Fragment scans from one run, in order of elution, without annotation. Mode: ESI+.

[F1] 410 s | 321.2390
[95.086]=31 [97.101]=34 [110.977]=28 [197.011]=28 [255.124]=43 [273.136]=52 [281.145]=47 [299.152]=100
[319.190]=79 [321.239]=55

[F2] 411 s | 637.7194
[133.085]=11 [177.112]=6 [247.206]=7 [319.194]=15 [337.204]=100 [338.208]=19 [355.215]=40 [356.219]=8
[373.226]=11 [635.431]=6

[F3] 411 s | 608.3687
[89.059]=13 [133.085]=22 [144.077]=12 [177.112]=16 [247.204]=15 [407.203]=13 [451.230]=13 [495.256]=10
[605.422]=100 [606.425]=38

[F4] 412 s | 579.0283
[89.061]=73 [121.066]=38 [133.088]=100 [144.079]=46 [166.093]=41 [177.115]=66 [247.211]=52 [407.210]=72
[451.237]=65 [495.265]=45

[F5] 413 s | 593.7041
[89.061]=60 [133.088]=100 [144.080]=53 [166.093]=31 [177.116]=63 [247.210]=56 [291.237]=33 [407.211]=56
[451.236]=54 [495.264]=39

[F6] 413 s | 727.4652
[89.063]=3 [133.091]=6 [144.083]=3 [177.119]=3 [247.216]=4 [291.243]=3 [407.220]=3 [724.455]=5
[724.960]=4 [727.465]=100

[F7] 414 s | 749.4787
[89.063]=3 [133.091]=6 [144.083]=4 [166.097]=3 [177.120]=4 [247.215]=5 [451.248]=3 [746.470]=5
[746.978]=5 [749.480]=100

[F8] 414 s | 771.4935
[133.091]=7 [144.083]=4 [166.097]=3 [177.120]=4 [247.216]=5 [291.244]=4 [768.485]=4 [768.993]=5
[769.504]=4 [771.493]=100

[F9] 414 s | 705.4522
[89.063]=3 [133.091]=5 [144.083]=3 [177.119]=3 [247.216]=4 [291.244]=3 [365.151]=6 [702.442]=5
[702.944]=5 [705.451]=100

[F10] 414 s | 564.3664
[89.063]=3 [133.092]=5 [307.275]=4 [407.219]=3 [451.249]=3 [543.498]=4 [561.420]=100 [561.511]=26
[562.423]=38 [562.514]=15

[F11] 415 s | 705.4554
[89.064]=3 [133.092]=5 [144.084]=3 [177.120]=3 [247.217]=4 [291.246]=3 [365.153]=3 [702.446]=5
[702.950]=4 [705.456]=100

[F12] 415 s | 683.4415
[133.092]=5 [144.084]=3 [177.121]=3 [247.218]=3 [291.246]=2 [451.251]=2 [680.433]=6 [680.935]=4
[681.438]=2 [683.442]=100

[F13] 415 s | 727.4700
[89.064]=3 [133.092]=5 [144.084]=3 [177.120]=3 [247.218]=4 [291.246]=3 [451.251]=3 [724.461]=5
[724.964]=4 [727.471]=100

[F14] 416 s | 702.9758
[89.064]=48 [133.092]=100 [144.084]=37 [166.099]=33 [177.121]=56 [247.217]=66 [291.246]=54 [407.224]=31
[451.251]=35 [495.280]=22

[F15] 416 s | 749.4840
[89.064]=3 [133.092]=6 [144.084]=4 [166.098]=3 [177.120]=3 [247.217]=4 [291.246]=3 [746.475]=5
[746.982]=4 [749.485]=100

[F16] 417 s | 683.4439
[89.064]=3 [133.092]=5 [144.085]=3 [177.121]=3 [247.218]=3 [291.247]=2 [451.253]=2 [680.435]=5
[680.938]=4 [683.444]=100

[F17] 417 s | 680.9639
[89.064]=55 [133.092]=100 [144.084]=39 [166.099]=33 [177.121]=54 [247.218]=72 [291.247]=51 [365.154]=54
[451.253]=36 [677.478]=31

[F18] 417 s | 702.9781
[89.064]=46 [133.093]=100 [144.084]=42 [166.099]=35 [177.121]=58 [247.218]=71 [291.247]=56 [407.224]=34
[451.253]=35 [495.282]=24

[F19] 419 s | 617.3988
[89.064]=2 [133.092]=3 [177.120]=2 [247.217]=3 [319.240]=3 [451.251]=2 [614.391]=7 [614.891]=4
[615.393]=2 [617.399]=100

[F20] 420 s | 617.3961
[89.063]=2 [133.091]=3 [177.119]=2 [247.216]=3 [319.239]=6 [540.028]=2 [614.388]=6 [614.889]=4
[615.389]=3 [617.396]=100

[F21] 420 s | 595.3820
[89.063]=2 [133.092]=4 [177.120]=2 [247.216]=2 [407.223]=2 [451.250]=2 [592.374]=7 [592.875]=4
[593.379]=3 [595.382]=100

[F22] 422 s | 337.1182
[95.089]=8 [105.037]=7 [107.091]=5 [169.130]=9 [183.144]=10 [203.068]=9 [215.070]=7 [217.082]=15
[335.203]=30 [337.118]=100

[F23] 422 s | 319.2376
[81.074]=5 [95.090]=7 [151.067]=6 [163.034]=6 [169.133]=5 [217.085]=7 [251.092]=7 [277.107]=5
[317.215]=11 [319.237]=100

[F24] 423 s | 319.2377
[98.990]=4 [105.036]=6 [107.090]=4 [149.063]=3 [150.067]=6 [183.146]=6 [189.049]=5 [203.074]=5
[317.214]=7 [319.237]=100

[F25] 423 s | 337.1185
[107.088]=5 [123.123]=6 [183.145]=17 [189.052]=5 [203.064]=6 [207.063]=6 [249.148]=4 [251.091]=5
[335.201]=30 [337.120]=100

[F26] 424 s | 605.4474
[89.064]=1 [133.091]=1 [177.119]=1 [307.237]=1 [319.238]=2 [602.233]=3 [602.375]=1 [603.235]=1
[603.395]=1 [605.448]=100

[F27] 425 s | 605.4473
[89.064]=1 [133.092]=1 [177.118]=1 [307.238]=1 [319.238]=2 [602.232]=2 [602.385]=1 [603.233]=1
[603.389]=1 [605.448]=100

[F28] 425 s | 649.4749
[133.092]=1 [337.119]=10 [338.121]=2 [353.216]=1 [369.189]=1 [371.225]=1 [646.417]=6 [646.918]=4
[647.422]=4 [649.476]=100

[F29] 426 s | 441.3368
[335.204]=1 [339.238]=1 [353.214]=5 [354.220]=1 [355.244]=1 [371.227]=8 [372.228]=1 [438.275]=1
[438.777]=1 [441.337]=100

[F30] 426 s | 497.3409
[85.105]=1 [89.063]=4 [133.091]=5 [177.119]=2 [241.227]=6 [433.218]=1 [494.332]=10 [494.834]=6
[495.330]=6 [497.341]=100

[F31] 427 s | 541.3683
[89.064]=3 [133.091]=5 [144.083]=2 [177.120]=3 [241.227]=6 [538.360]=8 [538.863]=4 [539.370]=4
[539.673]=1 [541.370]=100

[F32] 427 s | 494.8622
[89.063]=58 [133.092]=100 [177.120]=71 [241.226]=81 [242.231]=20 [251.089]=25 [375.218]=20 [477.322]=35
[492.353]=21 [493.324]=39

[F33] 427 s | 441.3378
[251.091]=1 [277.106]=1 [335.202]=1 [339.232]=1 [353.217]=4 [355.245]=1 [357.251]=1 [371.228]=8
[372.231]=2 [441.338]=100

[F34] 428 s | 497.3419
[89.063]=3 [133.091]=3 [144.084]=2 [177.120]=2 [241.227]=5 [477.319]=1 [494.334]=10 [494.835]=7
[495.334]=5 [497.342]=100

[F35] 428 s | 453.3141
[89.065]=3 [133.091]=3 [241.227]=5 [353.216]=5 [371.229]=8 [372.231]=3 [450.305]=20 [450.808]=18
[451.310]=6 [453.314]=100

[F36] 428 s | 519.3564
[89.064]=1 [133.091]=3 [144.083]=1 [177.119]=2 [516.349]=7 [516.849]=6 [517.394]=100 [519.356]=77

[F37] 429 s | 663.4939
[133.092]=1 [365.153]=1 [661.479]=13 [661.930]=1 [663.495]=100

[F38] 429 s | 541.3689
[89.063]=2 [133.091]=3 [144.083]=2 [177.120]=2 [241.227]=3 [333.206]=1 [538.362]=7 [538.863]=5
[539.365]=3 [541.371]=100

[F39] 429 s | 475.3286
[89.063]=2 [133.092]=2 [177.119]=1 [251.094]=1 [472.320]=13 [472.823]=8 [473.366]=100 [475.328]=67

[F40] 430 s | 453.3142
[89.064]=3 [133.092]=4 [241.228]=3 [277.108]=2 [353.215]=3 [371.228]=5 [450.305]=27 [450.808]=20
[451.309]=8 [453.314]=100

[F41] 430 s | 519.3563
[89.063]=3 [133.091]=3 [144.083]=1 [166.098]=1 [177.120]=2 [289.180]=1 [516.347]=9 [516.850]=6
[517.395]=57 [519.357]=100

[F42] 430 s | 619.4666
[319.239]=1 [320.244]=1 [478.009]=1 [540.029]=3 [558.041]=1 [617.451]=10 [619.467]=100

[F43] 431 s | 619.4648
[319.238]=1 [320.241]=1 [478.008]=1 [540.028]=2 [558.040]=1 [617.449]=8 [619.465]=100

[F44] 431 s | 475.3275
[89.063]=3 [133.092]=4 [144.083]=2 [177.119]=2 [251.091]=2 [472.318]=20 [472.820]=13 [473.365]=67
[473.825]=1 [475.327]=100

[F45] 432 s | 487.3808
[340.234]=1 [485.366]=14 [487.382]=100

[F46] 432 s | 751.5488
[749.534]=2 [751.550]=100

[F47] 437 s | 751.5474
[751.548]=100

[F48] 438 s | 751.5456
[751.546]=100

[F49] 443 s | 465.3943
[71.088]=15 [85.104]=23 [89.063]=94 [133.091]=100 [177.118]=39 [251.088]=13 [252.175]=17 [274.189]=16
[283.185]=18 [450.375]=13

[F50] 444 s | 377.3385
[85.104]=30 [89.062]=100 [105.036]=22 [107.074]=10 [133.090]=43 [149.064]=89 [150.069]=10 [177.119]=16
[195.129]=32 [230.161]=10

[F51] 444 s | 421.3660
[71.088]=11 [85.103]=16 [89.062]=100 [133.090]=69 [162.985]=13 [177.118]=20 [180.995]=28 [239.159]=16
[274.190]=16 [355.230]=15

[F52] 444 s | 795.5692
[795.569]=100

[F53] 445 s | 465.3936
[71.088]=15 [85.104]=15 [89.062]=92 [133.091]=100 [177.118]=30 [252.176]=21 [274.190]=15 [283.188]=13
[296.204]=18 [463.322]=21

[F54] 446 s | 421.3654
[89.062]=2 [134.988]=10 [153.000]=41 [162.984]=30 [180.995]=100 [181.999]=4 [199.007]=16 [237.060]=5
[255.072]=1 [311.135]=2

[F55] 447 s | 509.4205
[89.062]=55 [133.090]=63 [177.118]=22 [274.190]=17 [296.203]=100 [296.705]=38 [318.216]=10 [367.094]=11
[441.171]=19 [507.325]=22

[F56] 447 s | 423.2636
[134.988]=11 [153.000]=44 [154.002]=1 [162.984]=33 [163.988]=1 [180.995]=100 [181.999]=4 [199.006]=15
[237.059]=5 [255.070]=1

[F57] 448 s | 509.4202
[71.088]=10 [85.104]=10 [89.062]=46 [133.090]=54 [177.117]=21 [274.190]=10 [296.202]=100 [296.704]=33
[441.170]=13 [507.325]=18

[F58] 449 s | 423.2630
[134.988]=11 [152.999]=45 [154.002]=2 [162.984]=34 [163.988]=2 [180.995]=100 [181.998]=5 [199.006]=15
[237.060]=5 [255.070]=2

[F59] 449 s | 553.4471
[85.103]=13 [89.062]=71 [133.090]=79 [177.117]=31 [183.216]=13 [296.203]=18 [318.213]=17 [340.230]=100
[340.731]=34 [504.343]=7

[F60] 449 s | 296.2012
[161.071]=32 [163.032]=35 [181.044]=22 [183.083]=28 [205.099]=27 [207.060]=53 [233.077]=41 [251.089]=72
[277.104]=46 [296.202]=100

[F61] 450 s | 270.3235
[172.958]=19 [174.952]=19 [192.963]=52 [210.975]=93 [226.969]=32 [228.985]=100 [244.981]=19 [257.055]=37
[267.041]=23 [270.323]=55

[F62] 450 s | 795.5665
[445.245]=1 [795.567]=100

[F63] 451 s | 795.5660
[795.566]=100

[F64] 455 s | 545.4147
[318.215]=1 [487.374]=1 [503.339]=1 [543.399]=2 [545.415]=100

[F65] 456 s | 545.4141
[487.374]=1 [503.339]=1 [543.401]=2 [545.414]=100

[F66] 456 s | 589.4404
[409.355]=1 [547.364]=1 [587.424]=3 [589.441]=100

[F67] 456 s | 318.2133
[149.063]=19 [150.066]=18 [161.068]=23 [163.031]=18 [207.059]=35 [233.074]=19 [251.086]=49 [277.101]=38
[296.198]=16 [318.214]=100

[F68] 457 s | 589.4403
[409.355]=1 [547.365]=1 [587.424]=3 [589.441]=100

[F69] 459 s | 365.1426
[177.012]=7 [207.059]=10 [233.074]=9 [243.103]=8 [251.086]=19 [277.102]=10 [362.238]=13 [362.744]=20
[363.244]=12 [365.144]=100

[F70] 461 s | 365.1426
[181.039]=5 [207.057]=9 [233.074]=5 [251.085]=7 [362.242]=9 [362.740]=11 [365.143]=100

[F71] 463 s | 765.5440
[337.111]=1 [763.527]=1 [765.546]=100

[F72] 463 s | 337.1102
[98.976]=13 [105.071]=4 [116.985]=4 [123.119]=3 [131.084]=4 [145.104]=7 [158.998]=13 [177.011]=8
[335.191]=5 [337.110]=100

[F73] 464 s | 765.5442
[337.109]=1 [762.550]=1 [763.522]=1 [765.545]=100

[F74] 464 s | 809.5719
[337.108]=1 [355.288]=1 [497.287]=1 [806.548]=1 [807.547]=1 [809.572]=100

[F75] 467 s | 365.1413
[105.030]=3 [159.000]=3 [159.121]=3 [243.103]=7 [365.141]=100

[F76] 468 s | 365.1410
[98.977]=3 [105.034]=5 [149.026]=3 [158.999]=4 [243.105]=3 [295.186]=3 [365.140]=100

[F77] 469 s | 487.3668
[109.100]=1 [419.181]=1 [469.333]=1 [485.236]=1 [485.348]=11 [487.367]=100

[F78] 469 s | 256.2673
[88.077]=11 [98.986]=5 [102.093]=15 [116.108]=5 [139.056]=7 [252.951]=6 [256.267]=100

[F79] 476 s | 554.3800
[89.061]=1 [117.091]=1 [133.087]=3 [447.297]=1 [537.444]=1 [551.299]=1 [551.384]=7 [551.869]=1
[552.378]=2 [554.379]=100

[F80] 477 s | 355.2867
[95.086]=5 [98.972]=7 [107.088]=5 [116.988]=7 [158.998]=21 [175.112]=6 [177.009]=20 [324.208]=5
[353.272]=9 [355.285]=100

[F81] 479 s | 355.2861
[69.071]=6 [98.976]=22 [116.986]=8 [158.998]=22 [177.011]=9 [324.194]=6 [324.691]=5 [353.268]=11
[355.287]=100

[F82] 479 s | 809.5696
[337.109]=6 [365.142]=2 [383.312]=2 [449.308]=2 [465.339]=2 [495.267]=3 [806.571]=3 [807.525]=3
[807.563]=3 [809.568]=100

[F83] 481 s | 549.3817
[155.068]=1 [171.065]=1 [381.195]=1 [421.225]=1 [545.408]=1 [546.411]=27 [547.309]=1 [547.369]=4
[547.414]=6 [549.382]=100

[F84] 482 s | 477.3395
[147.120]=3 [251.050]=30 [252.050]=4 [307.114]=33 [308.119]=4 [363.178]=27 [364.176]=7 [419.235]=4
[475.317]=10 [477.338]=100

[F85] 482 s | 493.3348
[89.060]=3 [133.087]=4 [307.113]=4 [363.174]=3 [439.200]=7 [441.214]=5 [449.310]=14 [450.309]=10
[491.341]=19 [493.334]=100

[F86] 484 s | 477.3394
[251.049]=15 [252.052]=3 [307.112]=20 [308.114]=4 [363.176]=15 [364.182]=4 [419.243]=1 [437.310]=1
[475.340]=6 [477.339]=100

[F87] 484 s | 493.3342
[89.060]=16 [133.087]=11 [363.180]=13 [439.196]=14 [441.215]=13 [449.307]=48 [450.308]=23 [468.318]=7
[491.340]=25 [493.332]=100

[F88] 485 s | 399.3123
[163.078]=5 [337.106]=7 [397.255]=3 [397.296]=12 [399.312]=100

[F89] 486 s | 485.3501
[121.067]=2 [340.273]=2 [381.326]=4 [425.322]=2 [427.324]=7 [428.326]=2 [449.306]=8 [482.363]=2
[483.350]=16 [485.348]=100

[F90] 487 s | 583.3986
[89.061]=1 [133.088]=3 [177.115]=1 [267.159]=1 [580.368]=1 [580.895]=1 [581.297]=1 [581.387]=2
[581.414]=2 [583.400]=100

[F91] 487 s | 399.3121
[145.103]=2 [163.074]=4 [337.113]=3 [397.297]=21 [397.333]=8 [399.312]=100

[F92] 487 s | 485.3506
[107.088]=2 [381.323]=3 [427.328]=8 [449.305]=6 [467.319]=2 [471.352]=3 [482.327]=2 [482.877]=2
[483.355]=27 [485.351]=100

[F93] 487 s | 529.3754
[217.109]=1 [233.118]=3 [319.228]=3 [441.320]=1 [453.343]=2 [526.338]=2 [526.378]=2 [527.342]=9
[527.396]=14 [529.376]=100

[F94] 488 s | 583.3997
[117.091]=1 [267.161]=1 [389.255]=1 [537.312]=1 [580.380]=1 [580.889]=1 [581.290]=1 [581.407]=2
[583.399]=100

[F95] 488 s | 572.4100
[117.092]=15 [175.137]=14 [261.134]=10 [331.211]=10 [389.257]=16 [447.299]=12 [569.408]=100 [569.861]=15
[570.412]=43 [572.412]=24

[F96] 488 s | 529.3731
[217.108]=1 [233.118]=3 [319.228]=2 [321.244]=2 [453.335]=1 [469.346]=1 [526.420]=1 [527.353]=7
[527.399]=11 [529.375]=100

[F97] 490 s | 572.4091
[117.092]=13 [175.136]=7 [261.125]=4 [313.207]=6 [389.257]=7 [447.297]=8 [505.339]=6 [563.377]=5
[569.408]=100 [570.410]=49

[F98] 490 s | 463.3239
[145.104]=1 [177.165]=1 [293.137]=2 [333.170]=2 [339.310]=1 [368.380]=1 [460.373]=3 [461.329]=64
[463.322]=100

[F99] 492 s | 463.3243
[133.105]=1 [199.027]=1 [460.339]=1 [461.330]=31 [463.322]=100

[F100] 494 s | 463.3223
[172.034]=2 [185.135]=2 [199.023]=4 [460.293]=3 [461.319]=22 [463.323]=100

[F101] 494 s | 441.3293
[135.120]=3 [192.147]=4 [285.190]=5 [423.328]=11 [424.334]=4 [439.341]=5 [441.323]=100

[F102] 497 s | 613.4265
[317.174]=4 [431.109]=2 [561.250]=3 [609.916]=3 [610.337]=2 [610.424]=5 [611.350]=3 [611.419]=14
[611.912]=1 [613.428]=100

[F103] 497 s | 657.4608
[519.280]=2 [567.281]=2 [609.300]=2 [653.876]=2 [653.945]=5 [654.389]=3 [654.449]=5 [654.877]=2
[655.448]=17 [657.460]=100

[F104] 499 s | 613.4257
[269.139]=5 [315.099]=6 [317.175]=5 [389.169]=3 [487.176]=2 [561.245]=4 [609.913]=2 [610.414]=6
[611.415]=12 [613.429]=100

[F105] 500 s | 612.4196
[269.138]=2 [315.102]=1 [317.174]=4 [389.174]=1 [609.348]=2 [609.421]=6 [609.914]=2 [610.351]=1
[610.422]=2 [612.419]=100

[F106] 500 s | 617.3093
[179.070]=15 [269.138]=26 [315.101]=30 [317.175]=12 [477.991]=10 [540.012]=32 [613.923]=18 [614.434]=33
[615.443]=27 [617.311]=100

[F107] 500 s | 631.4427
[117.091]=1 [283.265]=1 [305.161]=1 [319.222]=1 [321.245]=1 [335.221]=2 [505.332]=1 [628.451]=3
[629.464]=22 [631.443]=100

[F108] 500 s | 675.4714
[337.108]=8 [338.108]=1 [349.184]=1 [365.138]=17 [366.142]=1 [672.469]=7 [672.947]=3 [673.487]=19
[673.943]=1 [675.469]=100

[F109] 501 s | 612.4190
[179.071]=1 [259.037]=1 [269.138]=2 [315.100]=3 [317.175]=1 [609.347]=2 [609.413]=5 [609.912]=2
[610.415]=1 [612.419]=100

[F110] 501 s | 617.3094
[259.037]=17 [269.138]=24 [315.099]=32 [389.173]=14 [540.010]=17 [561.249]=11 [613.924]=18 [614.432]=23
[615.441]=21 [617.311]=100

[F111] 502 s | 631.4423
[117.092]=1 [175.136]=2 [233.178]=2 [305.160]=1 [335.228]=1 [628.444]=4 [628.916]=2 [629.462]=18
[629.913]=2 [631.445]=100

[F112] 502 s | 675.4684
[337.107]=8 [338.113]=2 [349.187]=1 [365.140]=20 [366.140]=2 [671.939]=1 [672.477]=9 [672.933]=3
[673.490]=26 [675.472]=100

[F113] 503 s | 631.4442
[117.093]=1 [284.269]=1 [447.301]=1 [505.310]=1 [563.387]=1 [628.420]=4 [628.912]=3 [629.414]=5
[629.464]=16 [631.444]=100

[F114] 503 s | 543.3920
[217.105]=1 [263.082]=1 [333.239]=1 [483.358]=1 [499.337]=1 [505.297]=1 [540.395]=1 [541.414]=12
[543.391]=100

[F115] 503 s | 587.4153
[251.060]=1 [261.133]=2 [411.366]=1 [519.268]=1 [535.305]=1 [558.017]=1 [584.418]=3 [585.314]=1
[585.436]=15 [587.417]=100

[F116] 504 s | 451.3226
[283.268]=12 [331.217]=6 [407.334]=8 [449.323]=11 [451.323]=100

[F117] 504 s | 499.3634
[90.979]=1 [439.353]=2 [441.214]=1 [455.355]=2 [483.347]=3 [496.333]=1 [497.282]=4 [497.320]=3
[497.379]=10 [499.364]=100

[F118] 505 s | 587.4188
[251.059]=1 [261.135]=1 [411.362]=1 [519.272]=1 [541.292]=3 [558.020]=1 [584.391]=4 [584.888]=2
[585.438]=12 [587.417]=100

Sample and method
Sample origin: Homo sapiens
Acquired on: impact
Method: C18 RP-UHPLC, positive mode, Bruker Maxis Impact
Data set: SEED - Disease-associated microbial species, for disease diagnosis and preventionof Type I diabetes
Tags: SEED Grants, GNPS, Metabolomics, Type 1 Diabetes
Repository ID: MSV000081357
